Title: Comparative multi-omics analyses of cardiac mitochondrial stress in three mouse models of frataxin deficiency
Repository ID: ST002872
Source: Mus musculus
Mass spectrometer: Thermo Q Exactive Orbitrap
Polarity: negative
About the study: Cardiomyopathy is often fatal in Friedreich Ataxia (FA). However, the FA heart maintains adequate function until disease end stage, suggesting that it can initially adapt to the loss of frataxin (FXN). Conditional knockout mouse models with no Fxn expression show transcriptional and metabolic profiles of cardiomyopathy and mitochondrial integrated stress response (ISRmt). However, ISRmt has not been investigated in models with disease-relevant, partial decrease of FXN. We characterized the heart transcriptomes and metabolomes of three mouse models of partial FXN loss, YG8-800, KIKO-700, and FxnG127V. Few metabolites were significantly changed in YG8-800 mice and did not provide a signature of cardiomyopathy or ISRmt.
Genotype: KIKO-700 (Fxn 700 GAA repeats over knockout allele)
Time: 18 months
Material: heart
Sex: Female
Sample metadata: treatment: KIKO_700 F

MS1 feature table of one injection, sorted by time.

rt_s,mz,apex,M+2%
435,125.900,2.0e4,-
435,115.023,1.6e4,-
435,409.146,1.5e4,-
435,137.940,1.4e4,-
435,300.093,1.4e4,-
435,249.061,1.4e4,-
436,410.130,9.1e4,-
436,617.144,2.6e4,-
436,598.149,2.2e4,-
436,139.023,1.7e4,-
436,277.144,1.7e4,-
436,326.124,1.5e4,-
437,425.063,1.2e5,-
437,409.085,7.4e4,-
437,508.165,6.1e4,-
437,120.996,2.1e4,-
437,826.217,1.9e4,-
437,417.322,1.9e4,-
437,462.191,1.4e4,-
438,302.065,8.5e4,-
438,639.139,3.3e4,-
438,304.062,3.0e4,-
438,176.056,2.4e4,-
438,514.215,2.3e4,-
438,593.112,2.2e4,-
438,276.062,2.1e4,-
438,353.032,1.9e4,-
438,133.041,1.7e4,-
438,271.046,1.2e4,-
440,351.035,5.9e4,-
440,365.050,2.6e4,-
440,291.027,2.1e4,-
440,149.045,2.0e4,-
440,114.030,1.9e4,-
440,615.094,1.3e4,-
440,94.981,1.3e4,-
441,306.156,7.8e4,-
441,431.079,6.8e4,-
441,327.029,2.4e4,-
441,426.066,2.2e4,-
